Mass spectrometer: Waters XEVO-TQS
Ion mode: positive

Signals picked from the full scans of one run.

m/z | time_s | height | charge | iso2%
621.658 | 114 | 8.4e6 | - | -
473.922 | 114 | 8.2e6 | - | -
555.152 | 114 | 8.2e6 | - | -
496.454 | 114 | 7.9e6 | - | -
570.259 | 114 | 7.4e6 | - | -
711.142 | 117 | 1.0e7 | - | -
518.538 | 117 | 9.4e6 | - | -
570.195 | 117 | 8.8e6 | - | -
666.656 | 117 | 8.8e6 | - | -
540.750 | 117 | 7.9e6 | - | -
528.076 | 117 | 7.8e6 | - | -
518.026 | 120 | 8.8e6 | - | -
753.770 | 120 | 8.6e6 | - | -
628.123 | 120 | 8.2e6 | - | -
474.306 | 127 | 1.1e7 | - | -
752.362 | 127 | 8.0e6 | - | -
628.187 | 127 | 7.9e6 | - | -
562.578 | 130 | 9.9e6 | - | -
240.586 | 130 | 7.7e6 | - | -
585.045 | 133 | 8.0e6 | - | -
599.319 | 133 | 7.6e6 | - | -
584.021 | 139 | 9.0e6 | - | -
474.562 | 139 | 8.2e6 | - | -
628.635 | 139 | 7.8e6 | - | -
474.178 | 142 | 1.3e7 | - | -
326.561 | 142 | 1.0e7 | - | -
496.582 | 142 | 8.0e6 | - | -
564.114 | 142 | 7.4e6 | - | -
599.191 | 146 | 7.7e6 | - | -
797.807 | 146 | 6.3e6 | - | -
528.140 | 149 | 9.3e6 | - | -
325.921 | 149 | 8.2e6 | - | -
606.552 | 149 | 7.5e6 | - | -
540.878 | 152 | 8.6e6 | - | -
516.682 | 152 | 8.4e6 | - | -
305.692 | 152 | 7.9e6 | - | -
711.270 | 155 | 9.6e6 | - | -
622.682 | 155 | 8.1e6 | - | -
554.960 | 155 | 7.9e6 | - | -
606.680 | 155 | 7.7e6 | - | -
